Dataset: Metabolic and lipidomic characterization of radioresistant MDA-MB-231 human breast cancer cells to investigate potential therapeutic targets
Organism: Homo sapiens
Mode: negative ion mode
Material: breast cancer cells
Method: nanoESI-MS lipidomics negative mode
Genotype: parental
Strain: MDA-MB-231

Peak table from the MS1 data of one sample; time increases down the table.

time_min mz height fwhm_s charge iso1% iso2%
0.68 888.6 3.9e3 6 - - -
0.68 590.3 3.3e3 6 - - -
0.68 632.9 3.1e3 7 - - -
0.68 576.1 3.1e3 9 - - -
0.68 610.7 5.0e3 2 - - -
0.68 784.1 4.7e3 17 - - -
0.68 540.4 2.9e3 4 - - -
0.68 577.1 2.4e3 9 - - -
0.68 863.7 5.8e3 1 - - -
0.68 595.5 3.8e3 1 - - -
0.68 557.4 3.7e3 2 - - -
0.68 640.4 2.6e3 1 - - -
0.68 862.6 2.6e3 3 - - -
0.69 582.5 4.7e3 2 - - -
0.69 508.7 3.3e3 1 - - -
0.69 757.3 2.4e3 4 - - -
0.69 783.2 2.4e3 4 - - -
0.69 559.8 5.0e3 2 - - -
0.69 1040.8 3.2e3 1 - - -
0.69 549.0 3.1e3 6 - - -
0.69 532.9 2.7e3 3 - - -
0.69 749.6 2.5e3 5 - - -
0.69 576.8 2.5e3 7 - - -
0.69 640.0 2.5e3 3 - - -
0.69 510.8 4.6e3 1 - - -
0.69 864.6 4.0e3 4 1 59 -
0.69 592.2 3.6e3 8 - - -
0.69 762.5 3.2e3 3 - - -
0.69 835.2 3.1e3 1 - - -
0.69 569.2 3.1e3 3 - - -
0.69 732.4 2.4e3 9 - - -
0.69 784.6 4.3e3 5 - - -
0.69 783.7 4.1e3 6 - - -
0.69 567.3 3.9e3 1 - - -
0.69 591.2 3.1e3 4 - - -
0.69 817.5 2.8e3 5 - - -
0.69 722.5 2.7e3 6 - - -
0.69 635.1 2.5e3 3 - - -
0.69 859.7 2.4e3 1 - - -
0.69 609.9 5.7e3 15 - - -
0.69 1063.4 3.0e3 3 - - -
0.69 1012.4 2.6e3 3 - - -
0.69 623.2 2.5e3 11 - - -
0.69 1038.0 2.4e3 2 - - -
0.70 790.2 5.1e3 14 - - -
0.70 607.3 4.0e3 5 - - -
0.70 833.6 3.4e3 12 - - -
0.70 844.4 3.1e3 5 - - -
0.70 552.1 2.8e3 11 - - -
0.70 807.2 5.6e3 7 - - -
0.70 578.1 5.0e3 9 - - -
0.70 818.4 4.5e3 6 1 76 -
0.70 539.5 3.9e3 2 - - -
0.70 746.6 3.5e3 2 - - -
0.70 597.4 3.2e3 7 - - -
0.70 1014.4 3.2e3 1 - - -
0.70 549.8 2.4e3 7 - - -
0.70 611.9 5.7e3 14 - - -
0.70 861.6 4.6e3 4 - - -
0.70 775.6 3.2e3 5 - - -
0.70 804.4 2.8e3 7 - - -
0.70 539.0 6.3e3 3 - - -
0.70 609.5 4.8e3 1 - - -
0.70 567.1 4.6e3 13 - - -
0.70 1064.4 2.7e3 5 - - -
0.70 636.8 2.4e3 9 1 63 -
0.70 757.8 4.0e3 5 - - -
0.70 580.3 3.7e3 12 - - -
0.70 819.5 3.5e3 6 - - -
0.70 1065.2 3.3e3 3 - - -
0.70 649.0 2.4e3 10 - - -
0.71 615.9 5.5e3 7 - - -
0.71 809.4 3.6e3 5 - - -
0.71 775.5 3.0e3 5 - - -
0.71 575.9 2.6e3 2 - - -
0.71 888.6 3.9e3 4 - - -
0.71 581.0 3.8e3 3 - - -
0.71 632.3 3.4e3 8 - - -
0.71 507.0 2.8e3 9 - - -
0.71 512.1 2.7e3 9 - - -
0.71 632.0 2.6e3 3 - - -
0.71 626.1 2.6e3 10 - - -
0.71 774.5 2.5e3 3 - - -
0.71 766.5 2.9e3 6 - - -
0.71 835.0 2.9e3 3 - - -
0.71 615.7 3.5e3 1 - - -
0.71 888.8 3.2e3 2 - - -
0.71 791.5 3.1e3 15 - - -
0.71 1067.4 3.0e3 9 - - -
0.71 597.1 2.8e3 2 - - -
0.71 590.8 2.8e3 9 - - -
0.71 675.0 2.5e3 3 - - -
0.72 538.6 3.3e3 1 - - -
0.72 889.6 3.1e3 3 1 84 -
0.72 1012.5 2.9e3 11 - - -
0.72 1043.5 2.5e3 3 - - -
0.72 818.0 2.5e3 2 - - -
0.72 606.6 5.1e3 5 - - -
0.72 630.8 3.7e3 9 - - -
0.72 617.1 3.6e3 3 - - -
0.72 808.9 4.8e3 9 - - -
0.72 1014.6 2.7e3 16 - - -
0.72 511.2 5.4e3 5 - - -
0.72 596.4 4.3e3 1 - - -
0.72 579.8 2.8e3 6 - - -
0.72 1012.9 2.6e3 2 - - -
0.72 857.6 2.4e3 4 1 82 -
0.72 640.2 2.4e3 2 - - -
0.72 889.6 3.1e3 5 - - -
0.72 589.3 2.9e3 2 - - -
0.72 862.6 2.4e3 3 - - -
0.72 592.7 2.4e3 3 - - -
0.72 1086.6 2.4e3 9 - - -
0.73 509.1 5.9e3 3 - - -
0.73 509.3 4.6e3 1 - - -
0.73 587.7 4.4e3 3 - - -
0.73 552.1 3.4e3 6 1 57 -
0.73 577.8 3.1e3 2 - - -
0.73 859.6 2.9e3 7 1 63 -
0.73 804.4 2.7e3 15 - - -
0.73 718.7 4.9e3 1 1 70 -
0.73 836.6 4.8e3 12 1 60 -
0.73 560.0 4.5e3 4 - - -
0.73 836.2 3.7e3 2 - - -
0.73 1064.9 2.9e3 8 - - -
0.73 1043.2 2.7e3 2 - - -
0.73 534.5 6.4e3 1 - - -
0.73 759.6 5.0e3 1 - - -
0.73 578.1 4.7e3 9 - - -
0.73 1041.6 2.9e3 6 - - -
0.73 1037.4 2.5e3 11 - - -
0.73 747.6 6.2e3 5 - - -
0.73 886.6 5.8e3 11 - - -
0.73 568.2 5.5e3 6 - - -
0.73 887.3 4.6e3 1 - - -
0.73 805.6 4.0e3 12 - - -
0.73 532.8 2.8e3 6 - - -
0.73 1037.1 2.7e3 1 - - -
0.73 750.5 2.6e3 2 - - -
0.73 1042.3 2.6e3 6 - - -
0.73 749.7 3.1e3 7 - - -
0.73 834.9 2.4e3 3 - - -
0.74 784.5 5.2e3 21 - - -
0.74 833.3 2.6e3 2 - - -
0.74 608.1 5.2e3 3 - - -
0.74 1064.6 3.6e3 3 - - -
0.74 633.2 3.5e3 4 - - -
0.74 618.1 3.4e3 11 - - -
0.74 784.7 3.4e3 2 - - -
0.74 593.2 3.3e3 9 - - -
0.74 550.3 3.0e3 4 - - -
0.74 820.4 2.7e3 4 - - -
0.74 831.5 3.5e3 9 - - -
0.74 778.5 2.6e3 2 1 57 -
0.74 569.2 2.6e3 6 - - -
0.74 591.7 2.5e3 2 - - -
0.74 614.9 2.4e3 8 - - -
0.74 748.8 5.5e3 2 - - -
0.74 1040.6 4.4e3 5 - - -
0.74 576.3 2.9e3 3 - - -
0.74 777.5 2.6e3 9 - - -
0.74 623.1 2.4e3 6 - - -
0.75 509.0 6.0e3 1 - - -
0.75 748.6 5.4e3 6 - - -
0.75 818.5 5.1e3 4 - - -
0.75 789.9 4.5e3 3 - - -
0.75 784.2 4.2e3 6 - - -
0.75 762.3 3.5e3 8 - - -
0.75 617.9 3.1e3 5 - - -
0.75 1065.6 3.0e3 8 - - -
0.75 581.6 2.7e3 5 - - -
0.75 549.1 2.6e3 9 - - -
0.75 721.6 2.4e3 2 - - -
0.75 609.2 6.3e3 3 - - -
0.75 588.1 5.1e3 15 - - -
0.75 558.3 4.9e3 3 - - -
0.75 595.9 4.4e3 4 - - -
0.75 592.1 3.8e3 4 - - -
0.75 1088.6 3.0e3 4 - - -
0.75 792.4 2.5e3 3 - - -
0.75 612.3 4.7e3 11 - - -
0.75 805.5 4.5e3 4 - - -
0.75 810.2 4.2e3 12 - - -
0.75 1039.3 2.8e3 5 - - -
0.75 816.5 2.7e3 5 1 72 -
0.75 747.6 5.8e3 5 - - -
0.75 510.9 5.0e3 5 - - -
0.75 593.7 4.3e3 1 - - -
0.75 762.2 4.0e3 14 - - -
0.75 633.0 3.7e3 3 - - -
0.75 1063.6 3.5e3 4 - - -
0.75 844.4 3.5e3 4 - - -
0.75 550.1 3.4e3 7 - - -
0.75 774.5 3.1e3 7 - - -
0.75 811.8 2.9e3 6 - - -
0.75 599.9 2.7e3 11 - - -
0.75 1086.6 2.4e3 2 - - -
0.75 1066.4 4.1e3 9 - - -
0.75 775.6 3.3e3 4 - - -
0.75 774.5 3.2e3 8 - - -
